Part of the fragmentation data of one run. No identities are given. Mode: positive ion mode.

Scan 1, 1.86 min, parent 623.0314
[623.032,100]
[540.004,89]
[477.986,35]
[558.015,30]
[393.963,22]
[475.988,22]
[455.982,18]
[413.970,13]
[415.967,12]
[541.007,11]
[331.943,10]
[351.950,8]
[289.930,7]
[457.979,5]
[291.925,5]
[269.921,4]
[353.946,4]
[333.939,4]
[290.913,4]
[559.017,4]
[329.947,4]
[287.934,4]
[391.969,3]

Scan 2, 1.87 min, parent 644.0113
[644.008,100]
[602.021,18]
[603.020,8]
[622.029,6]
[582.025,5]

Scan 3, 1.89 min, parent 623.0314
[623.031,100]
[540.003,89]
[477.985,35]
[558.015,30]
[475.988,20]
[393.962,19]
[455.982,18]
[413.970,13]
[415.966,13]
[331.943,12]
[541.006,9]
[351.950,8]
[289.930,7]
[457.980,6]
[290.913,4]
[287.934,4]
[353.947,4]
[329.946,4]
[125.962,4]
[395.959,4]

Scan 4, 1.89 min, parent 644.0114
[644.006,100]
[602.018,33]
[603.018,8]
[562.011,6]

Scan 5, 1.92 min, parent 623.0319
[623.031,100]
[540.004,91]
[477.984,34]
[558.015,32]
[393.963,23]
[475.990,22]
[455.982,18]
[415.966,14]
[413.970,12]
[331.942,11]
[541.006,10]
[351.950,7]
[289.931,7]
[457.980,6]
[269.922,5]
[291.926,4]
[353.945,4]
[478.983,4]
[125.962,4]
[391.966,4]
[290.913,4]
[333.938,4]
[395.958,4]
[287.933,4]
[559.018,4]

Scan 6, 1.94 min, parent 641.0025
[602.019,100]

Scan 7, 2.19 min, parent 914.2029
[293.158,100]
[644.015,46]
[293.081,20]
[294.165,16]
[645.022,10]
[291.144,9]
[295.137,8]
[294.087,5]

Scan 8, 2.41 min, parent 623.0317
[623.032,100]
[540.004,82]
[477.985,31]
[558.016,27]
[475.989,21]
[393.963,18]
[455.983,18]
[415.966,12]
[413.969,11]
[331.943,10]
[541.007,9]
[351.949,7]
[289.930,6]
[457.980,6]
[353.947,4]
[373.955,4]
[290.915,4]
[274.917,4]
[291.925,3]
[333.939,3]

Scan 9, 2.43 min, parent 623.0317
[623.032,100]
[540.004,91]
[477.985,35]
[558.014,28]
[475.989,22]
[393.962,22]
[455.983,18]
[413.970,14]
[415.965,14]
[331.943,11]
[541.006,9]
[351.950,8]
[289.929,7]
[457.979,6]
[290.914,5]
[395.957,5]
[333.938,5]
[353.947,4]
[478.984,4]
[287.932,4]
[291.926,4]
[269.921,4]

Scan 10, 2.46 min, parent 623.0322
[623.032,100]
[540.003,92]
[477.985,38]
[558.015,30]
[475.989,22]
[393.962,21]
[455.983,20]
[415.966,14]
[413.970,14]
[331.943,12]
[351.950,10]
[541.007,10]
[289.930,6]
[457.978,5]
[290.914,5]
[353.945,5]
[287.935,4]
[373.957,4]
[478.985,4]
[395.959,4]
[329.948,4]
[269.921,4]
[559.017,4]
[333.938,4]
[311.936,4]

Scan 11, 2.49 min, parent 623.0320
[623.032,100]
[540.004,90]
[477.985,35]
[558.015,28]
[475.989,21]
[393.963,21]
[455.982,19]
[413.970,14]
[415.967,13]
[331.943,11]
[541.006,10]
[351.950,8]
[395.960,6]
[289.929,5]
[457.978,5]
[290.914,5]
[373.957,5]
[269.922,4]
[287.934,4]
[329.948,4]
[478.984,4]
[353.946,4]
[125.962,4]
[311.935,4]
[391.968,4]
[291.926,4]

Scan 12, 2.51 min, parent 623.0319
[623.032,100]
[540.004,93]
[477.986,39]
[558.015,29]
[393.963,22]
[475.990,22]
[455.982,19]
[413.971,14]
[331.943,12]
[415.966,12]
[541.007,10]
[351.952,8]
[457.980,6]
[289.930,5]
[287.935,5]
[125.963,4]
[290.913,4]
[269.923,4]
[353.946,4]
[291.926,4]
[329.948,4]
[373.955,4]
[311.936,4]
[333.940,4]
[395.959,3]

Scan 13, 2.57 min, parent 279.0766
[124.057,100]
[108.012,58]
[155.986,55]
[204.023,52]
[186.011,33]
[92.015,32]
[213.094,30]
[95.025,9]
[125.061,8]
[125.039,7]
[122.041,6]
[107.026,4]
[123.050,4]
[121.069,4]
[156.989,4]
[157.986,4]
[93.036,4]
[110.028,4]
[129.043,4]
[259.006,3]
[109.022,3]
[96.009,3]

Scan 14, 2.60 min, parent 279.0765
[124.057,100]
[108.012,62]
[204.023,57]
[155.986,39]
[92.015,26]
[186.011,24]
[213.094,18]
[279.077,11]
[122.041,10]
[125.059,6]
[95.027,4]
[109.016,4]
[110.029,4]
[214.097,3]
[125.043,3]
[123.048,3]
[205.027,3]
[93.019,3]
[64.999,3]
[107.024,3]
[156.989,2]
[206.019,2]
[187.015,2]

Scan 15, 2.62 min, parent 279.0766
[124.057,100]
[108.012,63]
[204.023,54]
[155.986,41]
[186.011,30]
[92.015,27]
[213.094,24]
[279.077,12]
[122.041,7]
[125.059,6]
[95.026,5]
[110.028,4]
[123.050,4]
[109.015,4]
[205.026,4]
[125.043,4]
[107.029,3]
[157.984,3]
[214.098,2]
[196.067,2]
[206.023,2]

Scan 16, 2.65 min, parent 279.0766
[124.057,100]
[108.013,76]
[204.023,47]
[155.986,44]
[92.015,28]
[186.011,23]
[213.093,18]
[279.079,9]
[122.041,8]
[95.025,8]
[109.016,7]
[125.061,5]
[93.021,4]
[206.020,4]
[123.046,4]
[156.988,4]
[110.029,3]
[125.041,3]
[80.015,3]
[64.999,3]
[120.027,2]
[120.050,2]
[159.054,2]
[196.063,2]

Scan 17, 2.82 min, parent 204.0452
[162.030,100]
[144.018,33]
[116.019,15]
[163.034,4]
[91.018,4]
[117.021,2]

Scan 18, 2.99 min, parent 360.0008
[343.174,100]
[325.171,90]
[189.068,38]
[95.051,34]
[326.170,33]
[344.184,32]
[201.106,27]
[253.137,24]
[298.070,23]
[343.141,23]
[268.133,22]
[286.105,22]
[151.086,21]
[155.053,20]
[149.071,20]
[109.031,19]

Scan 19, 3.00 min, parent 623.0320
[623.032,100]
[540.004,89]
[477.985,33]
[558.015,28]
[393.963,21]
[475.989,19]
[455.982,18]
[413.970,12]
[415.966,12]
[331.943,11]
[541.007,11]
[351.950,9]
[289.931,7]
[457.978,6]
[353.946,5]
[269.922,4]
[478.980,4]
[329.946,4]
[291.925,4]
[311.936,4]
[373.956,4]

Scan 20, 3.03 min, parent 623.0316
[623.031,100]
[540.003,95]
[477.985,41]
[558.015,33]
[393.962,23]
[475.989,23]
[455.983,21]
[413.969,15]
[415.965,14]
[331.943,12]
[351.950,9]
[541.004,9]
[457.979,7]
[289.930,6]
[353.947,5]
[291.924,5]
[287.934,5]
[269.922,4]
[373.954,4]
[478.981,4]
[395.959,4]
[329.947,4]
[290.915,4]
[125.962,4]
[333.938,4]

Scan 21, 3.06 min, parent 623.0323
[623.031,100]
[540.004,90]
[477.985,33]
[558.015,29]
[475.989,21]
[393.963,21]
[455.983,16]
[413.970,12]
[415.965,12]
[331.943,10]
[541.008,9]
[351.950,8]
[289.929,6]
[457.980,6]
[290.914,5]
[353.947,4]
[269.921,4]
[373.956,4]
[395.958,4]
[333.940,4]
[287.934,4]
[478.979,4]

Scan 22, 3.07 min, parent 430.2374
[216.103,100]
[159.040,35]
[123.087,15]
[217.107,13]
[115.008,12]
[430.236,10]
[242.120,7]
[102.058,6]
[99.009,4]
[243.123,4]
[81.034,3]
[427.223,3]
[84.044,2]
[160.040,2]
[95.052,2]
[131.058,2]

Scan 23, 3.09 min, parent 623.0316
[623.032,100]
[540.004,93]
[477.984,40]
[558.015,29]
[393.963,23]
[475.989,21]
[455.983,19]
[413.969,14]
[415.964,13]
[331.942,12]
[351.949,10]
[541.007,10]
[289.930,7]
[457.978,6]
[269.922,5]
[353.946,5]
[395.961,5]
[329.948,4]
[291.924,4]
[290.915,4]
[373.954,4]
[478.982,4]
[559.019,4]

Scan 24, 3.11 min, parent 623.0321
[623.032,100]
[540.004,90]
[477.986,36]
[558.016,29]
[393.962,21]
[475.989,20]
[455.982,16]
[413.970,14]
[331.943,12]
[415.965,12]
[541.005,9]
[351.951,8]
[289.931,6]
[457.979,6]
[395.958,5]
[353.946,4]
[329.946,4]
[287.932,4]
[559.019,4]
[269.924,4]
[373.955,4]
[125.962,4]
[478.983,4]

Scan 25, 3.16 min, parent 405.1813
[405.181,100]
[403.165,26]
[403.202,15]
[387.169,9]
[235.078,6]
[171.090,6]
[199.092,6]
[190.028,6]
[143.044,6]
[137.025,5]
[343.140,5]
[104.073,5]

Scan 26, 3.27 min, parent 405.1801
[405.182,100]
[403.167,16]
[389.188,11]
[387.174,8]
[107.053,7]
[177.021,6]
[321.156,6]
[139.044,6]
[157.078,6]
[237.090,6]
[121.034,6]
[287.110,6]
[199.129,5]
[223.077,5]
[317.123,5]
[283.148,5]
[329.155,5]
[127.045,5]
[155.058,4]
[265.139,4]

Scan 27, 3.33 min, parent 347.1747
[283.155,100]
[265.142,89]
[225.108,56]
[255.122,56]
[311.151,46]
[237.111,45]
[293.141,42]
[211.093,42]
[269.102,39]
[265.106,35]
[283.120,32]
[253.105,30]
[347.171,30]
[229.104,29]
[285.172,26]
[235.094,25]
[223.095,24]
[247.129,23]
[187.088,23]
[189.070,23]
[197.076,22]
[171.093,21]
[159.056,21]
[195.093,20]
[207.095,20]
[169.076,20]
[131.056,19]
[237.146,19]

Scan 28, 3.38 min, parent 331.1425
[239.089,100]
[267.123,97]
[253.069,90]
[213.071,82]
[249.111,74]
[225.108,70]
[225.072,61]
[187.053,60]
[173.036,48]
[171.057,42]
[267.087,40]
[199.056,36]
[237.072,35]
[197.074,32]
[253.105,31]
[207.097,28]
[209.079,26]
[295.118,25]
[195.060,24]
[211.091,23]
[95.052,22]
[224.100,22]
[240.093,22]
[211.056,20]
[254.073,20]
[268.126,20]
[196.066,19]
[183.056,19]

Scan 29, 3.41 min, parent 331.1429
[239.089,100]
[253.070,78]
[213.071,60]
[249.112,56]
[225.108,55]
[267.123,48]
[225.073,48]
[173.037,41]
[197.073,36]
[207.095,28]
[195.061,26]
[171.057,25]
[211.092,25]
[267.084,24]
[237.073,22]
[224.099,21]
[187.055,21]
[95.052,21]
[269.139,19]
[199.054,18]
[223.092,17]
[254.073,17]
[253.107,16]
[181.078,16]
[268.127,14]
[209.074,14]
[157.075,14]
[295.123,14]

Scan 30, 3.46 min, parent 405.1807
[405.180,100]
[235.075,21]
[403.164,20]
[403.201,9]
[193.063,8]
[343.150,6]
[233.098,6]
[335.172,5]
[385.157,5]
[333.154,5]
[329.124,4]
[387.169,4]
[347.141,4]
[107.052,4]
[236.081,4]
[375.136,4]
[161.070,4]
[287.086,3]
[137.068,3]
[105.037,3]
[221.090,3]
[127.045,3]
[179.086,3]
[237.146,3]
[371.133,3]
[389.188,3]

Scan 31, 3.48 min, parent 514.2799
[335.226,100]
[125.993,34]
[336.230,27]
[208.044,23]
[253.142,19]
[460.244,16]
[478.262,14]
[211.128,14]
[353.237,14]
[317.214,9]
[461.248,9]
[227.126,9]
[351.220,8]
[209.113,7]
[496.273,7]
[279.158,6]
[371.251,6]
[253.181,5]
[235.131,5]
[252.174,5]
[157.078,4]
[159.091,4]
[497.270,4]
[140.042,4]
[267.163,4]
[241.142,4]
[261.148,4]
[354.243,4]

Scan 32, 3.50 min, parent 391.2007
[389.185,100]
[391.200,99]
[148.999,11]
[371.169,11]
[373.183,10]
[317.164,7]
[123.012,6]
[329.162,5]
[149.105,5]
[319.134,5]
[359.183,5]
[131.056,5]
[161.072,5]
[201.111,4]
[331.141,4]
[333.151,4]
[375.164,4]
[159.093,4]
[231.085,4]
[135.053,4]
[189.063,4]
[288.117,4]
[169.071,4]
[147.017,4]
[327.181,4]
[157.075,4]
[311.151,4]
[155.060,4]

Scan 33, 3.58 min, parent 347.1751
[201.070,100]
[227.088,33]
[159.055,30]
[161.035,28]
[329.163,26]
[213.071,18]
[283.155,13]
[187.090,12]
[202.073,11]
[265.144,11]
[219.082,10]
[171.056,10]
[145.074,10]
[185.073,9]
[169.077,8]
[173.073,7]
[228.091,6]
[161.070,6]
[160.059,5]
[107.054,5]
[330.168,4]
[241.142,4]
[145.038,4]
[188.061,4]
[172.063,4]
[214.076,4]
[215.087,4]
[143.059,3]

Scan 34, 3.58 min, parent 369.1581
[369.158,100]
[145.076,17]
[287.184,14]
[107.053,13]
[269.175,13]
[353.161,13]
[367.200,12]
[285.168,12]
[199.127,11]
[227.161,11]
[119.055,11]
[239.162,10]
[303.179,10]
[171.096,9]
[267.158,9]
[183.092,9]
[189.105,9]
[241.143,8]
[255.157,8]
[121.070,8]
[143.061,8]
[187.089,8]
[105.037,7]
[333.192,7]
[243.160,7]
[241.177,7]
[195.095,7]
[157.076,7]

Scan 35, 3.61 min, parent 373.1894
[373.189,100]
[371.177,13]
[131.053,7]
[331.108,7]
[235.074,7]
[81.033,6]
[201.026,6]
[315.149,6]
[133.072,6]
[147.086,6]
[173.073,5]
[129.039,5]
[171.095,5]
[211.126,5]
[185.073,4]
[147.020,4]
[123.087,4]
[145.073,4]
[169.075,4]
[105.040,4]
[229.138,4]

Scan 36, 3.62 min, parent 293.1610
[247.152,100]
[229.140,98]
[171.094,51]
[211.127,48]
[173.072,39]
[201.144,35]
[145.074,34]
[159.092,33]
[109.069,30]
[169.077,28]
[119.055,24]
[95.051,24]
[105.037,24]
[187.125,23]
[107.053,23]
[123.014,22]
[133.073,22]
[131.057,22]
[230.144,21]
[123.051,20]
[147.054,18]
[123.086,17]
[173.109,17]
[159.056,17]
[275.147,16]
[143.059,14]
[155.059,14]
[81.033,14]

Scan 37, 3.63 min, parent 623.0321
[623.032,100]
[540.004,89]
[477.985,36]
[558.015,31]
[393.962,22]
[475.990,19]
[455.982,18]
[415.965,15]
[413.970,13]
[541.006,11]
[331.942,11]
[351.950,8]
[289.929,7]
[457.977,5]
[269.922,5]
[353.945,5]
[395.958,4]
[290.913,4]
[287.933,4]
[373.956,4]
[125.961,4]
[478.985,4]
[333.938,4]

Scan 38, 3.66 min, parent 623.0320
[623.031,100]
[540.004,89]
[477.985,34]
[558.014,29]
[393.962,21]
[475.989,21]
[455.982,19]
[413.970,13]
[415.965,12]
[541.005,11]
[331.942,11]
[351.950,7]
[289.929,6]
[457.978,6]
[353.944,5]
[269.921,5]
[373.954,4]
[333.938,4]
[478.986,4]
[329.946,4]
[290.915,4]
[291.924,4]
[287.934,4]

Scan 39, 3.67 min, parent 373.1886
[373.191,100]
[371.172,16]
[201.106,5]
[355.184,5]
[159.091,4]
[175.089,4]
[109.030,4]
[133.070,4]
[205.109,4]
[339.177,4]
[161.072,4]
[157.075,3]
[153.104,3]
[267.158,3]
[162.076,3]
[271.118,3]
[291.150,3]

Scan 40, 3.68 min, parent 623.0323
[623.032,100]
[540.004,89]
[477.985,34]
[558.014,27]
[475.990,22]
[393.963,21]
[455.983,20]
[413.970,15]
[415.965,14]
[331.943,12]
[541.006,10]
[351.950,8]
[289.930,8]
[457.979,7]
[353.946,5]
[373.957,4]
[287.934,4]
[269.921,4]
[395.958,4]
[290.914,4]
[559.018,4]
[291.923,4]
[478.989,4]
[349.954,4]
[311.937,4]

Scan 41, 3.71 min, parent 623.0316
[623.032,100]
[540.004,84]
[477.985,30]
[558.015,25]
[393.962,18]
[475.989,17]
[455.983,15]
[413.970,12]
[415.965,11]
[541.005,10]
[331.942,9]
[351.949,7]
[457.978,6]
[289.930,6]
[353.944,4]
[478.983,4]
[290.913,4]
[395.958,4]
[269.922,4]

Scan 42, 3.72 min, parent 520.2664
[147.978,100]
[520.268,18]
[518.250,15]
[393.232,8]
[517.304,7]
[517.242,6]
[502.256,6]
[518.318,4]
[148.977,4]
[411.237,3]
[135.052,3]
[392.251,3]
[233.097,3]
[107.055,3]
[394.246,3]
[429.221,3]
[249.092,2]
[161.072,2]
[503.265,2]
[157.066,2]
[171.090,2]
[149.972,2]
[405.216,2]
[231.084,2]
[319.141,2]
[167.047,2]
[343.181,2]
[379.170,2]

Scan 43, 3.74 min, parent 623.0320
[623.032,100]
[540.004,93]
[477.985,36]
[558.015,31]
[393.962,23]
[475.990,20]
[455.982,19]
[413.971,13]
[415.965,12]
[541.007,12]
[331.943,11]
[351.950,8]
[457.978,6]
[289.930,6]
[353.946,5]
[269.921,5]
[373.956,4]
[290.915,4]
[478.983,4]
[395.957,4]
[333.940,4]
[125.961,4]

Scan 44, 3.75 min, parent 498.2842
[125.993,100]
[159.092,15]
[496.267,12]
[337.241,12]
[335.226,9]
[355.255,8]
[353.236,8]
[480.272,6]
[211.129,6]
[109.070,5]
[147.093,5]
[147.017,5]
[107.981,5]
[177.067,5]
[161.109,5]
[195.093,5]
[127.988,5]
[151.049,4]
[119.056,4]
[356.260,4]
[126.996,4]
[203.118,4]
[201.140,4]
[495.242,4]
[171.093,4]
[267.157,4]
[145.076,4]
[320.237,4]

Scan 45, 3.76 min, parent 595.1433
[287.041,100]
[147.017,63]
[288.045,15]
[593.324,6]
[148.019,3]
[119.018,3]
[592.366,2]
[317.163,2]
[385.125,2]
[592.311,2]
[173.073,2]
[184.050,2]

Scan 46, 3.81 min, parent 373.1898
[373.190,100]
[371.170,15]
[159.091,8]
[355.180,8]
[247.921,8]
[161.105,7]
[213.147,7]
[91.020,7]
[187.090,6]
[95.016,6]
[235.119,6]
[215.042,6]
[109.069,6]
[172.108,6]
[107.054,5]
[119.054,5]
[245.095,5]
[271.917,5]
[177.028,5]
[225.143,5]
[184.052,5]
[201.071,5]

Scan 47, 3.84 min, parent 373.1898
[373.190,100]
[371.168,25]
[357.191,21]
[145.076,11]
[355.180,11]
[371.204,8]
[107.052,7]
[226.162,6]
[135.091,5]
[81.032,5]
[149.070,5]
[147.052,4]
[148.066,4]
[159.054,4]
[331.176,4]

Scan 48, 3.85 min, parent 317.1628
[189.069,100]
[171.056,30]
[195.095,21]
[251.163,17]
[227.124,16]
[201.071,15]
[145.038,15]
[209.113,14]
[317.164,14]
[147.053,13]
[190.072,12]
[157.040,12]
[215.088,12]
[269.174,11]
[145.074,11]
[129.041,10]
[143.058,10]
[149.033,8]
[169.077,7]
[181.078,7]
[131.057,6]
[146.044,6]
[183.093,6]
[271.156,6]
[253.142,6]
[117.040,5]
[223.128,5]
[155.060,5]

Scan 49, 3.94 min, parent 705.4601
[299.187,100]
[271.191,98]
[289.203,81]
[317.199,56]
[253.178,30]
[335.211,29]
[272.193,23]
[355.178,23]
[290.206,20]
[300.191,17]
[375.207,17]
[291.219,15]
[318.204,13]
[159.092,13]
[173.109,12]
[281.176,11]
[193.100,10]
[145.075,7]
[336.215,7]
[254.182,6]
[337.167,6]
[356.181,6]
[273.203,6]
[205.102,6]
[213.144,5]
[351.204,5]
[207.118,5]
[147.091,5]

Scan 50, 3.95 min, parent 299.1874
[145.074,100]
[253.178,49]
[195.096,46]
[183.094,29]
[197.112,27]
[159.091,24]
[155.060,24]
[171.093,23]
[157.075,23]
[169.077,22]
[236.138,22]
[119.055,20]
[237.143,19]
[282.147,19]
[143.058,19]
[299.187,18]
[251.163,18]
[209.111,15]
[181.079,14]
[211.129,14]
[131.058,14]
[105.037,13]
[107.054,11]
[129.042,11]
[297.172,11]
[221.114,10]
[93.035,10]
[173.109,10]

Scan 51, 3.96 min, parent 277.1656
[121.071,100]
[123.051,85]
[231.157,47]
[109.033,39]
[139.084,33]
[213.144,27]
[173.109,27]
[277.166,16]
[95.052,15]
[111.049,15]
[105.039,15]
[93.035,14]
[171.093,12]
[149.071,11]
[167.082,11]
[119.056,11]
[232.161,10]
[131.057,10]
[145.075,9]
[97.032,9]
[161.106,9]
[157.076,8]
[107.053,8]
[123.087,8]
[122.075,8]
[109.069,8]
[147.090,7]
[81.034,7]

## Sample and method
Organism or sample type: Trachymyrmex septentrionalis and its fungal garden
Acquired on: impact HD
This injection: material: fungus garden; extract: dichloromethane:methanol 2:1; latitude and longitude as deposited: 39.87 N, 74.53 W
Project: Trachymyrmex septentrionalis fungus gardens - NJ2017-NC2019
